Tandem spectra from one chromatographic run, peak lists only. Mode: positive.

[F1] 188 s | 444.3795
mass/charge,abundance
59.061,21
185.120,10
309.203,6
309.214,12
310.215,41
323.228,23
324.230,53
363.291,7
377.368,5
384.250,36
409.371,5
427.349,11
427.383,20
444.382,100

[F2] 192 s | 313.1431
mass/charge,abundance
59.061,4
91.054,71
149.022,100
205.087,36
239.071,4
249.213,3
253.216,3
263.238,5
271.273,3
278.144,3
281.248,3
295.187,3
296.226,3
313.142,72

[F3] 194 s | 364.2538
mass/charge,abundance
253.254,4
254.255,5
255.259,17
273.270,5
323.226,59
327.289,6
328.291,10
329.295,100
346.196,3
346.303,7
347.307,90
364.251,5

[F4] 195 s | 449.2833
mass/charge,abundance
59.063,100
104.992,4
367.281,43
389.265,14

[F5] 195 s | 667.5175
mass/charge,abundance
309.212,16
323.227,13
341.237,1
367.291,1
383.247,4
607.417,1
607.501,16
650.359,1
665.395,1
667.520,100

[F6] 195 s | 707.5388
mass/charge,abundance
184.073,4
317.120,6
317.187,2
327.292,9
328.290,13
345.302,15
346.304,16
362.326,11
363.074,2
363.331,10
429.240,19
647.445,5
689.496,2
707.547,100

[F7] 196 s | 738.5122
mass/charge,abundance
367.282,4
394.301,7
465.356,5
623.520,42
678.160,4
678.334,14
678.366,4
678.436,8
680.462,8
680.496,11
703.528,8
721.473,16
721.519,4
738.518,100

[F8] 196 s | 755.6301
mass/charge,abundance
59.062,6
329.243,10
367.291,2
411.232,5
411.251,26
477.268,3
695.419,5
695.475,4
695.492,9
695.528,13
695.590,4
696.457,4
737.479,1
755.635,100

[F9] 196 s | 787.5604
mass/charge,abundance
184.068,4
309.209,13
443.264,71
481.361,7
503.189,4
503.207,4
602.522,8
635.506,4
653.515,4
667.522,10
727.451,12
727.503,6
727.553,22
787.558,100

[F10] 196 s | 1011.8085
mass/charge,abundance
309.207,5
635.485,3
667.519,60
727.456,5
727.523,6
727.553,6
951.697,9
951.743,3
951.812,2
1011.816,100

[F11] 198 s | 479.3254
mass/charge,abundance
59.062,18
88.112,70
89.116,18
413.265,4
419.223,3
479.326,100

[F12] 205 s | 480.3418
mass/charge,abundance
88.112,21
89.116,6
167.994,5
281.057,3
308.334,16
326.341,8
339.290,18
406.302,2
420.213,2
462.252,2
462.333,7
462.354,3
463.393,3
480.345,100

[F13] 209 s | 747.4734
mass/charge,abundance
177.093,7
178.090,7
276.101,9
438.210,11
456.216,6
506.193,32
544.237,7
562.252,28
600.297,9
618.318,100
674.377,40
730.442,20
730.470,8
747.482,85

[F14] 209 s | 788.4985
mass/charge,abundance
59.062,2
184.072,7
397.293,2
603.533,26
788.496,100

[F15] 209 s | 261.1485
mass/charge,abundance
98.975,100
99.977,25
116.983,6
140.002,29
141.008,41
159.001,20
159.034,17
160.034,15
177.078,7
201.063,19
226.143,4
243.102,12
243.211,17
244.151,4

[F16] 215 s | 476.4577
mass/charge,abundance
86.072,2
86.098,1
96.083,1
133.082,1
177.110,1
324.325,2
338.341,3
395.399,1
441.325,1
441.378,3
459.284,5
459.305,1
474.951,1
476.457,100

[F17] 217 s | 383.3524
mass/charge,abundance
57.070,4
67.055,8
81.071,6
109.100,79
127.111,19
157.100,4
239.241,4
301.143,100
323.232,5
365.337,29

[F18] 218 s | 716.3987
mass/charge,abundance
285.173,2
431.220,5
438.335,3
511.259,4
549.273,2
549.300,2
551.299,2
601.518,12
671.337,8
675.264,24
681.503,2
699.421,2
699.530,2
716.406,100

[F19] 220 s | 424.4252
mass/charge,abundance
70.066,7
89.061,1
239.149,8
323.225,8
336.324,8
338.339,6
367.373,5
371.281,1
381.385,19
383.261,1
389.347,4
407.332,6
407.427,1
424.427,100

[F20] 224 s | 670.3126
mass/charge,abundance
541.160,7
597.221,21
653.283,100
670.313,27

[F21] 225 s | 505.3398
mass/charge,abundance
59.062,9
89.065,2
115.094,1
133.065,3
149.024,1
391.279,1
392.275,1
423.317,5
470.345,1
488.285,7
488.355,2
496.873,11
496.895,1
505.341,100

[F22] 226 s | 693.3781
mass/charge,abundance
59.062,3
301.144,5
302.145,4
303.146,2
413.264,7
414.268,17
415.270,13
578.521,11
578.569,1
691.161,1
693.380,100

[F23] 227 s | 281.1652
mass/charge,abundance
122.030,3
149.023,53
150.026,86
151.028,100
205.089,3
207.093,17
281.165,21

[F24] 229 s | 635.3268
mass/charge,abundance
163.116,9
219.181,8
250.180,40
467.140,18
491.309,12
501.291,18
523.204,41
529.938,12
575.274,29
575.315,22
575.334,10
575.372,13
579.264,100
618.438,27

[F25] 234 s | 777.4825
mass/charge,abundance
163.112,4
179.105,6
217.162,4
219.173,35
468.210,4
524.277,15
592.272,7
630.319,5
648.326,32
662.631,3
686.387,8
704.390,18
742.430,4
777.484,100

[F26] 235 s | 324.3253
mass/charge,abundance
86.094,3
127.077,2
149.022,56
205.086,22
279.100,4
279.158,35
306.196,2
307.230,2
307.256,2
324.325,100

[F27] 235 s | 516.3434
mass/charge,abundance
146.003,3
313.266,3
431.356,2
445.407,2
455.277,5
473.303,47
481.391,4
481.417,2
499.396,3
516.346,100

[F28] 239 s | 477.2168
mass/charge,abundance
59.062,6
117.009,5
147.020,5
165.029,16
183.040,22
229.002,57
379.109,16
391.273,3
417.163,19
435.171,100
460.290,5
477.220,77

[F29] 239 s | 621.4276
mass/charge,abundance
59.064,8
184.073,45
413.275,6
491.368,6
509.210,3
526.216,4
526.231,8
538.232,3
556.287,6
560.949,3
561.260,3
561.357,5
603.452,9
621.426,100

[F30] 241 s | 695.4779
mass/charge,abundance
219.173,79
242.117,4
460.287,5
580.535,6
678.450,44
695.477,100

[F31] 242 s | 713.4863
mass/charge,abundance
163.112,5
219.173,15
301.136,2
416.151,3
435.338,2
435.353,2
472.204,8
528.272,23
584.315,3
584.337,2
653.397,1
696.498,1
711.265,1
713.491,100

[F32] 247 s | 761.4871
mass/charge,abundance
179.106,3
219.174,71
688.398,3
744.461,10
761.487,100

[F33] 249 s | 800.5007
mass/charge,abundance
59.063,2
149.022,7
150.027,2
167.031,2
262.153,2
279.159,3
391.286,20
392.288,32
393.291,20
410.337,3
413.271,4
414.271,2
685.611,5
800.502,100

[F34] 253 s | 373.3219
mass/charge,abundance
59.062,7
101.064,4
129.053,10
177.158,5
261.199,6
263.233,6
271.937,14
313.045,5
338.315,4
355.215,7
355.307,9
356.117,11
356.339,6
373.320,100

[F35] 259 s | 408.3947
mass/charge,abundance
71.086,3
113.131,3
149.022,100
167.033,14
261.147,3
279.159,10
391.283,62
408.393,7

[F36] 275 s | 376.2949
mass/charge,abundance
97.103,3
123.116,4
160.110,4
256.962,12
267.251,3
267.265,13
267.280,9
274.935,4
341.220,16
341.304,69
359.277,10
359.302,19
359.320,57
376.298,100

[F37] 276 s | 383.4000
mass/charge,abundance
81.071,4
104.987,4
301.141,100
309.314,14
338.336,4
341.306,6
365.319,7
366.351,9
383.398,34

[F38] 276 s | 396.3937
mass/charge,abundance
59.063,100
118.088,3
118.116,5
338.335,8
338.359,7
351.346,5
379.360,8
396.394,78

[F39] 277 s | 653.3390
mass/charge,abundance
189.019,1
189.040,2
219.178,2
391.095,5
391.116,2
401.213,3
417.155,2
433.154,2
447.175,13
597.134,2
597.151,2
622.309,26
643.288,4
653.342,100

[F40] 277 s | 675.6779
mass/charge,abundance
83.090,8
184.073,100
185.076,33
186.076,8
285.166,26
303.314,17
321.316,21
338.343,85
397.291,8
577.488,7
577.529,19
640.642,17
658.517,10
675.669,46

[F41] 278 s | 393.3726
mass/charge,abundance
71.087,6
109.100,16
113.132,4
121.030,4
149.023,100
150.025,94
151.028,60
167.035,15
168.035,16
169.038,8
262.147,4
280.162,11
281.165,16
393.370,40

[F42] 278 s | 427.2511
mass/charge,abundance
59.072,1
88.115,3
164.982,9
179.001,18
180.980,1
185.130,1
194.996,6
195.010,1
247.066,12
261.077,5
263.052,1
329.144,4
410.399,13
427.249,100

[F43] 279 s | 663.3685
mass/charge,abundance
59.062,3
223.047,1
509.190,2
525.903,2
548.470,2
548.495,1
551.321,2
565.260,2
605.309,7
621.302,10
621.350,3
622.302,6
622.328,3
663.369,100

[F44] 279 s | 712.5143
mass/charge,abundance
88.078,2
88.112,13
89.114,3
365.216,1
597.506,2
621.323,9
622.322,4
644.284,6
644.311,5
654.442,2
694.342,3
694.390,2
710.174,1
712.514,100

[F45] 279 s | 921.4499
mass/charge,abundance
301.141,18
643.293,100
921.448,70

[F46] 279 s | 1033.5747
mass/charge,abundance
413.267,38
643.294,70
1033.577,100

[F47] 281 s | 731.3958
mass/charge,abundance
111.053,2
111.092,48
184.072,16
340.297,2
392.289,5
621.324,2
643.314,3
731.391,100

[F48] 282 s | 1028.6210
mass/charge,abundance
509.184,3
565.246,7
621.311,100
638.338,47
1028.608,22

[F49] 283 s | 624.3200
mass/charge,abundance
224.055,2
272.210,2
280.117,2
281.120,2
336.183,2
337.184,2
455.131,4
456.131,3
510.189,3
511.192,13
512.191,18
567.255,6
568.257,16
624.322,100

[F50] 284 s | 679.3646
mass/charge,abundance
59.063,25
509.186,3
565.248,2
621.311,14
677.197,3
679.364,100

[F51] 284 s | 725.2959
mass/charge,abundance
622.306,3
623.316,7
624.319,12
643.293,100
684.241,13
725.291,62

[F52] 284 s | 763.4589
mass/charge,abundance
143.118,32
143.153,83
184.071,13
340.295,6
509.178,5
578.526,8
621.309,20
622.315,9
643.293,34
703.300,100
704.308,5
721.287,5
721.327,9
722.288,6

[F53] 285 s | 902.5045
mass/charge,abundance
207.997,3
282.193,1
601.520,1
603.534,8
605.541,1
621.311,1
625.524,1
695.500,2
695.534,1
717.486,12
717.668,2
815.457,2
815.483,1
902.498,100

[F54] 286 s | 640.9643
mass/charge,abundance
223.052,3
336.182,3
454.128,4
455.129,6
510.190,11
511.193,25
512.195,10
566.251,4
567.255,21
568.259,11
623.319,100
624.323,82

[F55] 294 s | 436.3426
mass/charge,abundance
57.071,2
71.087,4
127.149,2
149.023,57
167.034,9
261.147,5
275.168,4
279.158,12
293.178,2
377.127,4
391.284,60
401.307,3
419.313,33
436.345,100

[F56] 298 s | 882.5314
mass/charge,abundance
697.521,94
882.530,100

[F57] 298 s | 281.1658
mass/charge,abundance
121.028,4
149.022,60
150.026,83
151.028,100
205.085,5
206.089,8
207.091,18
281.166,25

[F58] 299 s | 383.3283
mass/charge,abundance
81.071,2
301.141,53
365.313,2
366.347,2
383.332,100

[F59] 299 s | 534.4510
mass/charge,abundance
102.126,15
102.133,3
116.112,4
144.110,6
171.115,4
211.129,7
219.177,12
256.257,8
263.199,28
433.150,3
489.352,15
516.319,22
534.459,100

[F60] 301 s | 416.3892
mass/charge,abundance
88.113,19
111.048,7
129.057,18
159.118,7
193.194,8
255.200,9
342.311,12
375.324,8
381.294,16
381.305,6
381.343,47
399.317,13
399.352,100
399.401,6

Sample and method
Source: Mus musculus
Time: 24 weeks of age
Strain: C57BL/6
Treatment: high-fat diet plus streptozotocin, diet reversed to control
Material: sciatic nerve
Title: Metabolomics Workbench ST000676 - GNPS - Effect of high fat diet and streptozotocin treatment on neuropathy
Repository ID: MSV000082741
